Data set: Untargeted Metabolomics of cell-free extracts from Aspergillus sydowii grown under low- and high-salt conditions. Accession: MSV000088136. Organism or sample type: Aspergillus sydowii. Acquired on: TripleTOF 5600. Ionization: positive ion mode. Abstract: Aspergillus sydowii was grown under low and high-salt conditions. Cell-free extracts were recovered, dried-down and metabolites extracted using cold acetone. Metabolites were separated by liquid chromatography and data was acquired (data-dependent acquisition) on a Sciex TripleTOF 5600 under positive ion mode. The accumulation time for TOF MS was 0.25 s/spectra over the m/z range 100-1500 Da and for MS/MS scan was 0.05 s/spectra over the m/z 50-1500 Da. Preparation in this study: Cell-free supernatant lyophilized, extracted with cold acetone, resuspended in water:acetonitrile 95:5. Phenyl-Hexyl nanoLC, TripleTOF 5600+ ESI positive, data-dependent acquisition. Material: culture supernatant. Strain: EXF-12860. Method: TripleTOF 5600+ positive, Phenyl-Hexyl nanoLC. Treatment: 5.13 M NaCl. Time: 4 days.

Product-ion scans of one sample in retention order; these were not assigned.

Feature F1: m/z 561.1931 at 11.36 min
peak_mz	Abund
543.2188	1202
543.1668	825
533.1976	887
515.1953	9999
502.1840	521
497.2125	620
497.1849	3564
335.1084	972
335.0671	2046
317.0569	522

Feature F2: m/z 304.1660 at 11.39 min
peak_mz	Abund
304.1664	3427
287.1389	9999
259.1479	352
246.1109	428
185.1156	3632
170.0596	1092
159.0918	2749
144.0781	1114
132.0812	983
130.0693	664

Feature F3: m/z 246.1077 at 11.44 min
peak_mz	Abund
246.1103	9999
229.1364	2394
228.1156	1194
228.0670	2090
227.1381	4855
204.9993	566
158.1674	994
133.1095	456
81.0347	8246
53.0403	432

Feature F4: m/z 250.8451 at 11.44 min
peak_mz	Abund
245.1460	5429
233.1308	3327
205.0188	3689
202.1083	9999
190.1228	3962
184.1346	2956
177.0534	3032
149.0191	4475
143.0928	4148
139.0384	9228

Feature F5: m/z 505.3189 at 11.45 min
peak_mz	Abund
505.3246	6884
472.3852	276
469.3554	1800
467.3814	660
467.3410	9999
367.2647	504

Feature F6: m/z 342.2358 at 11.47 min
peak_mz	Abund
342.2383	568
312.0695	433
296.1129	2578
295.1092	245
229.1528	793
227.1728	7778
199.1790	9999
116.0691	3335
86.0971	1350
70.0637	343

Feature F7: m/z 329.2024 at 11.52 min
peak_mz	Abund
311.1975	1771
283.0570	4422
281.0471	2991
271.2631	4200
177.1112	1611
136.0757	9999
135.0894	2148
133.0858	3418
98.9852	1934
89.0607	2150

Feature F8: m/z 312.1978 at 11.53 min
peak_mz	Abund
277.1230	3587
272.1768	2666
271.2535	8870
267.1413	3523
239.1433	9999
224.0721	3227
208.0370	4664
196.1745	2263
165.9014	4856
149.0242	1974

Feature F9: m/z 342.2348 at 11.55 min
peak_mz	Abund
342.2386	1274
312.0737	440
229.1636	377
229.1529	502
227.1987	1000
227.1777	7558
199.1819	9999
195.1256	464
116.0710	3044
86.0980	1571

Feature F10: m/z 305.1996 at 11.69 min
peak_mz	Abund
305.1982	9999
287.1358	2759
265.1590	3977
246.1582	2553
246.1308	3747
245.1448	4831
227.1369	2196
202.1016	4982
189.1329	2401
189.1225	3791

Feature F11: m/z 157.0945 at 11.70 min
peak_mz	Abund
157.0961	9999
139.1095	1852
139.0739	397
129.1018	2597
129.0290	383
124.9560	215
111.0396	406
98.9764	1815
86.0984	411
83.0858	329

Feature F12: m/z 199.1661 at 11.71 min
peak_mz	Abund
199.1656	7714
181.0841	1844
171.0827	768
157.9906	738
155.0726	1341
140.0481	2549
111.1158	9999
111.0463	1548
110.8501	412
69.0716	2192

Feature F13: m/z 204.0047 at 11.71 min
peak_mz	Abund
188.9827	978
186.1141	863
158.9732	7983
158.1169	9999
157.9983	1965
157.9693	774
145.9654	1477
130.9765	1043
102.9465	1031
86.0957	1545

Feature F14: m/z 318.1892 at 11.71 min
peak_mz	Abund
318.1937	9999
300.1633	1604
74.0622	88

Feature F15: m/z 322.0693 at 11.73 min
peak_mz	Abund
234.0383	818
234.0151	9770
202.1080	2851
193.1450	9999
193.1350	5717
188.9881	7509
188.0117	4033
166.0859	2756
158.9720	1517
129.1021	2430

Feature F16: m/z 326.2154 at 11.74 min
peak_mz	Abund
326.2179	9999
286.0717	573
219.1560	251
219.1266	8031
195.1196	1655
177.1217	676
116.0690	365
87.0521	316

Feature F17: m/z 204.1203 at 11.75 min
peak_mz	Abund
204.1241	4082
188.9800	696
186.1094	1063
158.9737	4411
158.1178	9999
158.0044	1389
157.9698	741
145.9626	1246
114.9817	695
86.0975	1534

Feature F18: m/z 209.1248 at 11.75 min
peak_mz	Abund
209.1254	9999
181.1344	5981
181.1006	713
167.0623	568
164.0748	525
163.0702	1131
163.0345	3398
139.0385	2593
123.0053	855
121.0264	914

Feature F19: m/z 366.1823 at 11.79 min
peak_mz	Abund
366.1850	9999
204.1332	1149
165.1038	74
148.0673	525
145.0434	346
123.1122	638
122.0532	2842
82.0243	208

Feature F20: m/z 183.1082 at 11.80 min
peak_mz	Abund
183.1074	9999
155.1172	9338
155.0615	1085
155.0453	2761
141.9577	5129
127.1220	1339
127.0293	1012
127.0125	1042
105.0335	1678
98.9834	1050

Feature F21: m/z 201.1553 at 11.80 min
peak_mz	Abund
201.1577	7055
184.1318	9999
183.1016	727
183.0514	727
166.1218	2286
156.1413	1001
156.1000	702
154.9771	851
149.0953	597
142.9976	742

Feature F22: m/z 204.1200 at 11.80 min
peak_mz	Abund
204.1203	3410
188.9836	981
186.1123	1947
169.0861	635
158.9748	3252
158.1142	9999
158.0396	616
158.0055	708
132.1018	1166
86.0949	1694

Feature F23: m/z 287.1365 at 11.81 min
peak_mz	Abund
287.1367	9999
269.1254	5468
269.0935	307
251.1217	475
241.0489	233
233.1062	343
209.1129	325
199.1672	529
111.1163	798
57.0739	255

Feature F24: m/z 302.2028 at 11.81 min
peak_mz	Abund
302.1982	9149
284.1100	9999
261.1149	1544
252.1613	1071
246.1586	1058
202.1089	1838
171.1110	1911
143.1170	3889
142.1247	536
132.0977	388

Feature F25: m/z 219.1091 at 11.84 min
peak_mz	Abund
203.1576	647
203.1442	2941
191.1182	7216
174.0995	1318
173.0217	597
173.0055	597
148.0847	828
146.0937	1797
131.0187	623
120.0820	9999

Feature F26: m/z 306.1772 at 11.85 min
peak_mz	Abund
303.1979	1470
264.1086	1829
261.1212	9999
247.9805	1771
236.1435	1729
219.1839	2916
219.1754	2498
218.0227	4153
193.1359	1759
188.9877	2126

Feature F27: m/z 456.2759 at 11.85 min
peak_mz	Abund
456.2807	4599
436.1765	392
411.2178	9999
410.0251	2001
392.0089	893
367.1964	767
283.0887	1078
217.1109	424
196.0956	2159
133.0845	470

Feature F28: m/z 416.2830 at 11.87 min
peak_mz	Abund
416.2838	5419
371.2271	9999
327.1997	474
283.1741	339
265.1619	243
221.1365	438
177.1119	1449
133.0856	1980
89.0607	656

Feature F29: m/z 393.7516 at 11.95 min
peak_mz	Abund
393.7567	9999
375.7660	1270
353.0327	679
348.0370	843
343.7069	1298
284.1862	1905
202.1071	1413
184.1693	1257
123.1176	539
120.0560	2897

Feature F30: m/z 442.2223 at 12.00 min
peak_mz	Abund
425.2177	1074
425.1960	2769
407.1844	823
392.2488	3366
335.7287	830
335.2291	9999
334.7259	3273
285.1857	2792
216.1288	1033
202.1052	1183
